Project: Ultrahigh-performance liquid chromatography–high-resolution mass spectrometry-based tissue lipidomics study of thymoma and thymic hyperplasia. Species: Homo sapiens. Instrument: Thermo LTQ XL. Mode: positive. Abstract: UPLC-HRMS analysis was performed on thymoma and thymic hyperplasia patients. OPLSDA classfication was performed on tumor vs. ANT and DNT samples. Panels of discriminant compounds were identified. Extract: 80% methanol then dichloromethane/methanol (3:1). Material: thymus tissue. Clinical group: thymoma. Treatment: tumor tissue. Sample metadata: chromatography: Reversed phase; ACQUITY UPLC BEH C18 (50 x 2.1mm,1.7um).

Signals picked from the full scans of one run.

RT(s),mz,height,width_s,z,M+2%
371,369.351,2.2e4,12,-,-
371,703.998,1.3e4,10,3,-
371,907.515,1.3e4,8,-,-
371,703.284,1.3e4,10,-,-
371,703.106,1.2e4,9,-,-
371,704.156,1.1e4,9,-,-
371,176.637,1.1e4,9,-,-
371,706.753,9.1e3,8,-,-
372,703.501,5.8e4,15,1,18
372,774.540,3.5e4,15,-,-
372,707.560,3.0e4,12,-,-
372,705.555,3.0e4,8,-,-
372,753.561,2.3e4,11,1,-
372,703.383,2.2e4,13,1,-
372,704.464,2.0e4,10,-,-
372,704.167,1.0e4,10,-,-
373,787.526,2.3e4,13,1,-
373,704.398,1.2e4,9,-,-
373,703.990,1.1e4,7,-,-
373,902.591,1.0e4,9,-,-
373,806.546,9.5e3,12,-,-
373,384.337,9.2e3,10,-,-
374,536.503,6.5e4,9,1,-
374,703.537,6.3e4,7,-,-
374,198.182,3.6e4,6,-,-
374,812.615,2.1e4,7,-,-
374,737.538,1.2e4,8,-,-
374,690.567,9.8e3,9,-,-
374,686.569,8.8e3,12,-,-
375,862.623,4.0e4,9,1,-
375,704.646,2.8e4,13,-,-
375,732.420,2.1e4,11,-,-
375,732.436,2.0e4,9,-,-
375,179.464,1.3e4,5,-,-
376,732.487,6.3e4,4,1,-
376,754.536,5.9e4,9,1,-
376,732.500,5.0e4,21,-,-
376,732.475,3.7e4,19,1,-
376,732.639,2.7e4,21,-,-
376,800.201,1.9e4,13,-,-
376,183.392,1.5e4,21,-,-
376,701.564,1.4e4,20,-,-
376,837.608,1.1e4,7,-,-
376,820.584,8.7e3,8,-,-
377,733.582,7.5e4,14,-,-
377,200.053,3.2e4,12,-,-
377,733.615,3.0e4,12,-,-
377,812.542,1.7e4,17,-,-
377,185.377,1.6e4,18,-,-
377,769.592,1.5e4,6,-,-
378,183.141,3.5e4,20,-,-
378,782.755,3.0e4,13,-,-
378,273.494,2.3e4,25,-,-
378,782.223,1.6e4,11,-,-
378,730.045,1.5e4,10,-,-
378,782.846,1.4e4,4,-,-
378,678.544,1.3e4,12,-,-
378,198.099,1.3e4,14,-,-
378,189.357,1.1e4,7,-,-
378,723.516,1.0e4,14,-,-
379,820.523,4.3e4,12,-,-
379,782.406,4.0e4,11,3,-
379,782.369,3.8e4,10,3,-
379,782.794,2.7e4,12,1,-
379,770.510,2.5e4,9,-,-
379,784.626,2.4e4,6,2,-
379,898.536,2.3e4,8,-,-
379,189.238,2.1e4,12,-,-
379,783.721,2.0e4,14,-,-
379,755.052,1.9e4,17,-,-
379,783.770,1.5e4,8,-,-
379,783.406,1.4e4,11,3,-
379,783.847,1.4e4,10,-,-
379,1146.335,1.3e4,11,-,-
379,189.370,9.8e3,8,-,-
379,196.146,9.3e3,11,-,-
379,804.549,8.4e4,13,1,-
379,732.492,5.5e4,15,-,-
379,818.603,4.8e4,13,-,-
379,732.608,4.0e4,22,-,-
379,200.056,4.0e4,11,-,-
379,768.590,3.4e4,9,-,-
379,732.650,2.8e4,23,-,-
379,732.459,2.6e4,19,-,-
379,429.451,2.4e4,11,-,-
379,782.826,2.3e4,11,2,-
379,782.263,2.2e4,10,-,-
379,782.312,2.0e4,11,-,-
379,781.570,1.8e4,14,-,-
379,781.565,1.7e4,7,-,-
379,732.376,1.7e4,11,3,-
379,769.055,1.6e4,5,-,-
379,168.237,1.3e4,6,-,-
379,866.519,1.3e4,9,-,-
379,315.516,1.2e4,11,-,-
379,848.522,1.1e4,6,-,-
379,1121.331,9.6e3,6,-,-
379,784.312,9.5e3,7,-,-
380,783.670,3.4e4,11,-,-
380,195.896,3.1e4,13,-,-
